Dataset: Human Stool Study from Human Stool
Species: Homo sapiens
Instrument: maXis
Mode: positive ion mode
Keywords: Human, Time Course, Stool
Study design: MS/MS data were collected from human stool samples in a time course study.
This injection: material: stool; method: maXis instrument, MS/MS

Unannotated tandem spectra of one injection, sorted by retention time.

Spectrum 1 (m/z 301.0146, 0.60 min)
ms2 <- data.frame(productMz = c(106.053, 107.061, 108.069, 146.071, 159.079, 160.087, 169.063, 170.068, 184.076, 185.082, 186.090, 187.092, 204.032, 206.027, 219.043, 221.058, 222.060, 223.054),
  relInt = c(20, 146, 212, 25, 68, 25, 85, 49, 40, 453, 1000, 110, 139, 53, 56, 505, 87, 202))

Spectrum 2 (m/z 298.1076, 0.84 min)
ms2 <- data.frame(productMz = c(107.061, 108.070, 132.067, 146.070, 159.081, 160.083, 168.054, 169.066, 170.070, 180.032, 184.070, 185.082, 186.090, 202.011, 204.033, 219.043, 220.049, 221.059),
  relInt = c(197, 281, 32, 31, 64, 29, 32, 97, 67, 44, 42, 683, 1000, 29, 252, 212, 35, 691))

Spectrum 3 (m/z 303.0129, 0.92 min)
ms2 <- data.frame(productMz = c(107.059, 108.068, 159.079, 159.112, 168.055, 169.063, 170.071, 184.075, 185.082, 186.089, 187.092, 204.032, 206.029, 219.045, 220.048, 221.059, 222.063, 223.058),
  relInt = c(188, 191, 78, 110, 51, 120, 61, 61, 577, 1000, 128, 194, 205, 99, 45, 378, 132, 231))

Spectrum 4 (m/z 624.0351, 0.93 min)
ms2 <- data.frame(productMz = c(269.934, 289.949, 309.950, 329.957, 331.955, 351.960, 393.970, 413.974, 415.972, 455.983, 475.993, 477.990, 478.991, 540.005, 558.014, 622.029, 622.143, 624.038),
  relInt = c(21, 45, 23, 27, 22, 44, 75, 26, 31, 22, 31, 68, 24, 158, 41, 1000, 21, 44))

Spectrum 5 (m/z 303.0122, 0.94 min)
ms2 <- data.frame(productMz = c(107.062, 108.068, 159.083, 159.112, 169.065, 170.070, 185.083, 186.090, 187.093, 204.031, 205.039, 206.031, 219.044, 221.057, 222.061, 223.055, 224.058, 273.158),
  relInt = c(189, 501, 52, 118, 112, 110, 650, 1000, 200, 288, 55, 72, 94, 611, 215, 421, 56, 83))

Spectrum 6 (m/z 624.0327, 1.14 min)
ms2 <- data.frame(productMz = c(290.928, 331.956, 373.965, 393.972, 413.971, 415.973, 416.955, 455.985, 475.995, 477.987, 478.990, 540.005, 540.997, 558.014, 559.025, 622.029, 622.172, 624.033),
  relInt = c(19, 30, 20, 34, 26, 29, 27, 25, 45, 91, 22, 172, 33, 79, 19, 1000, 19, 34))

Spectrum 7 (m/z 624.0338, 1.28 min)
ms2 <- data.frame(productMz = c(269.936, 270.973, 291.937, 329.954, 331.955, 351.964, 393.972, 413.982, 415.969, 455.985, 457.969, 475.992, 477.989, 540.003, 541.009, 558.016, 622.029, 624.028),
  relInt = c(20, 17, 20, 18, 38, 17, 32, 33, 35, 44, 18, 53, 78, 180, 18, 70, 1000, 58))

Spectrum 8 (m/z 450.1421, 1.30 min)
ms2 <- data.frame(productMz = c(78.872, 107.090, 110.073, 120.076, 122.072, 137.085, 144.050, 167.096, 182.997, 183.052, 184.075, 253.111, 254.117, 281.105, 298.109, 331.212, 332.224, 341.232),
  relInt = c(159, 115, 294, 142, 230, 203, 122, 172, 115, 128, 115, 1000, 133, 186, 208, 208, 161, 159))

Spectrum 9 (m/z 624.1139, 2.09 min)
ms2 <- data.frame(productMz = c(196.058, 270.001, 287.947, 316.944, 331.954, 351.958, 385.073, 393.969, 413.970, 415.974, 429.059, 447.060, 457.984, 475.996, 477.990, 540.005, 558.018, 622.028),
  relInt = c(22, 24, 22, 23, 32, 23, 42, 58, 41, 25, 32, 35, 22, 51, 61, 155, 88, 1000))

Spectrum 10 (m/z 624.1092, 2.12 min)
ms2 <- data.frame(productMz = c(196.062, 208.030, 274.931, 331.955, 349.962, 353.949, 385.071, 393.969, 403.082, 413.974, 415.974, 455.987, 475.995, 477.988, 540.006, 558.012, 622.029, 622.138),
  relInt = c(30, 41, 24, 46, 25, 25, 23, 43, 21, 22, 30, 55, 48, 84, 160, 37, 1000, 21))

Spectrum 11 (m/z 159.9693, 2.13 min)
ms2 <- data.frame(productMz = c(56.052, 86.989, 87.874, 97.974, 101.027, 104.048, 107.046, 108.043, 113.964, 116.048, 116.956, 128.942, 134.025, 136.041, 136.989, 137.026, 150.057, 155.003),
  relInt = c(686, 517, 742, 686, 596, 584, 719, 1000, 494, 652, 697, 517, 820, 528, 663, 607, 742, 506))

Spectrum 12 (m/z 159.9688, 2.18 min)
ms2 <- data.frame(productMz = c(70.069, 106.995, 108.046, 112.081, 113.972, 115.057, 116.051, 122.059, 122.080, 128.025, 136.038, 137.026, 137.047, 142.964, 148.984, 150.057, 151.059, 157.084),
  relInt = c(437, 428, 778, 500, 476, 532, 563, 1000, 476, 428, 873, 556, 532, 460, 428, 952, 421, 421))

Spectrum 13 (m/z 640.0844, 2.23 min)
ms2 <- data.frame(productMz = c(134.062, 136.039, 178.051, 196.060, 205.991, 249.977, 267.985, 269.994, 381.024, 382.032, 383.030, 384.035, 401.045, 427.023, 428.026, 444.025, 445.032, 446.033),
  relInt = c(134, 102, 217, 281, 131, 127, 142, 105, 152, 111, 1000, 203, 175, 791, 170, 313, 964, 333))

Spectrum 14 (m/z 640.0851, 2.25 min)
ms2 <- data.frame(productMz = c(136.039, 178.049, 196.060, 223.999, 249.977, 267.991, 269.989, 381.041, 383.029, 384.031, 401.042, 427.022, 428.026, 443.036, 444.024, 445.031, 446.040, 463.039),
  relInt = c(111, 222, 625, 120, 156, 188, 183, 209, 916, 146, 143, 718, 171, 153, 493, 1000, 200, 169))

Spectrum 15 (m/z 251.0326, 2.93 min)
ms2 <- data.frame(productMz = c(106.045, 115.961, 116.051, 117.969, 143.074, 144.079, 147.044, 148.093, 152.945, 156.005, 163.041, 170.074, 172.103, 186.063, 189.098, 205.040, 207.036, 251.036),
  relInt = c(96, 443, 101, 115, 96, 96, 128, 129, 98, 121, 122, 142, 96, 96, 104, 1000, 294, 244))

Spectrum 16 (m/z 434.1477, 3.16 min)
ms2 <- data.frame(productMz = c(110.073, 115.022, 122.071, 123.079, 124.087, 125.096, 137.078, 139.099, 149.082, 154.044, 167.092, 168.097, 203.065, 219.134, 223.101, 253.113, 254.122, 263.138),
  relInt = c(292, 255, 471, 377, 238, 90, 97, 124, 1000, 228, 463, 98, 106, 92, 108, 95, 99, 100))

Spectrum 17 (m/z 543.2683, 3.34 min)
ms2 <- data.frame(productMz = c(110.071, 138.069, 166.061, 171.109, 182.081, 195.088, 220.072, 279.133, 280.138, 318.202, 324.133, 336.203, 393.220, 439.162, 476.212, 477.215, 510.201, 538.214),
  relInt = c(581, 136, 121, 126, 118, 365, 136, 1000, 242, 125, 161, 165, 251, 229, 220, 145, 134, 145))

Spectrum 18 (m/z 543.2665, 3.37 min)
ms2 <- data.frame(productMz = c(93.044, 110.072, 138.065, 195.087, 196.093, 265.132, 279.132, 280.137, 302.095, 306.122, 318.191, 324.130, 336.202, 337.203, 341.155, 439.157, 440.160, 510.192),
  relInt = c(71, 287, 56, 101, 72, 47, 1000, 197, 60, 52, 47, 68, 200, 47, 53, 137, 51, 104))

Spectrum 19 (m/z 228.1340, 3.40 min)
ms2 <- data.frame(productMz = c(101.963, 121.057, 128.048, 130.064, 132.047, 145.071, 153.053, 154.065, 155.065, 159.051, 170.065, 179.062, 180.068, 181.075, 182.079, 197.069, 199.087, 200.088),
  relInt = c(31, 35, 46, 55, 47, 49, 39, 548, 68, 32, 36, 74, 37, 1000, 164, 44, 422, 135))

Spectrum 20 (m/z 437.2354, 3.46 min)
ms2 <- data.frame(productMz = c(118.077, 120.080, 175.123, 185.037, 195.079, 206.791, 215.143, 249.131, 284.097, 285.103, 291.061, 310.078, 325.088, 355.195, 361.105, 371.234, 420.129, 437.233),
  relInt = c(126, 277, 154, 132, 112, 125, 138, 114, 111, 194, 111, 126, 117, 128, 143, 111, 186, 1000))

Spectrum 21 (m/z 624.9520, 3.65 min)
ms2 <- data.frame(productMz = c(106.054, 156.012, 274.932, 287.014, 309.007, 337.163, 338.937, 351.961, 356.951, 393.966, 413.968, 415.971, 455.989, 475.992, 477.988, 540.006, 622.031, 623.033),
  relInt = c(77, 45, 51, 61, 44, 48, 44, 51, 43, 43, 55, 55, 70, 73, 65, 198, 1000, 397))

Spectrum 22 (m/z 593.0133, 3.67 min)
ms2 <- data.frame(productMz = c(136.079, 156.011, 287.015, 307.002, 307.114, 307.149, 308.005, 309.000, 310.004, 310.995, 311.997, 325.011, 326.013, 327.012, 355.218),
  relInt = c(12, 25, 15, 1000, 10, 18, 172, 433, 71, 25, 12, 47, 13, 23, 11))

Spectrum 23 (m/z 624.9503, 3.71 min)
ms2 <- data.frame(productMz = c(196.099, 217.117, 329.953, 341.190, 349.967, 351.966, 374.950, 393.974, 411.986, 475.992, 477.990, 505.392, 540.007, 541.009, 558.009, 622.028, 623.031, 623.266),
  relInt = c(50, 43, 56, 37, 40, 33, 34, 58, 39, 60, 114, 32, 191, 63, 45, 1000, 420, 35))

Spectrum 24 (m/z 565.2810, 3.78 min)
ms2 <- data.frame(productMz = c(145.035, 156.012, 166.089, 174.117, 208.125, 223.164, 246.128, 285.019, 288.068, 309.854, 322.066, 331.124, 369.038, 381.153, 389.209, 476.412, 482.195, 565.287),
  relInt = c(86, 360, 85, 83, 85, 91, 107, 480, 91, 88, 102, 88, 83, 112, 88, 90, 84, 1000))

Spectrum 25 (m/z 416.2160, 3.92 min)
ms2 <- data.frame(productMz = c(108.043, 120.079, 127.094, 136.076, 138.094, 178.132, 219.099, 229.160, 243.078, 255.110, 256.096, 260.099, 273.123, 274.123, 285.203, 302.052, 304.057, 354.174),
  relInt = c(134, 220, 107, 126, 173, 99, 150, 97, 124, 261, 106, 120, 1000, 183, 104, 101, 106, 106))

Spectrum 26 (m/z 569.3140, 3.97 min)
ms2 <- data.frame(productMz = c(129.102, 130.017, 136.075, 156.011, 158.067, 185.161, 200.109, 215.142, 285.019, 338.148, 426.234, 445.396, 493.014, 508.216, 554.047, 560.274, 563.303, 569.313),
  relInt = c(89, 76, 109, 117, 74, 95, 76, 109, 98, 73, 77, 73, 83, 79, 80, 73, 73, 1000))

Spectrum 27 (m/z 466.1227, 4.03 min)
ms2 <- data.frame(productMz = c(110.074, 120.083, 123.080, 124.085, 136.079, 144.052, 153.042, 200.137, 251.095, 253.111, 254.107, 263.092, 281.106, 282.108, 314.087, 315.082, 357.213, 446.330),
  relInt = c(188, 97, 167, 101, 95, 107, 100, 96, 126, 805, 126, 122, 1000, 170, 307, 88, 87, 109))

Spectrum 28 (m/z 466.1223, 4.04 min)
ms2 <- data.frame(productMz = c(110.072, 120.082, 123.078, 124.085, 135.036, 153.041, 158.092, 161.100, 166.085, 197.088, 251.092, 253.112, 254.113, 281.106, 282.111, 314.088, 433.109, 446.329),
  relInt = c(282, 181, 172, 185, 119, 136, 140, 128, 138, 131, 121, 726, 170, 1000, 148, 242, 126, 145))

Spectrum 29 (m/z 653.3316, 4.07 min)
ms2 <- data.frame(productMz = c(120.082, 199.184, 208.108, 212.101, 226.156, 288.155, 301.924, 303.089, 326.219, 359.199, 383.115, 385.274, 401.727, 405.689, 433.086, 477.032, 540.474, 653.334),
  relInt = c(133, 99, 84, 84, 94, 116, 91, 84, 97, 91, 87, 107, 97, 99, 96, 93, 97, 1000))

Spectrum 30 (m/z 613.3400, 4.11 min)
ms2 <- data.frame(productMz = c(102.055, 110.099, 120.082, 155.105, 166.046, 182.136, 185.123, 187.103, 203.160, 262.120, 289.073, 313.183, 384.217, 393.239, 488.487, 489.081, 489.252, 613.340),
  relInt = c(94, 88, 137, 138, 121, 88, 131, 85, 99, 85, 138, 95, 133, 99, 90, 92, 106, 1000))
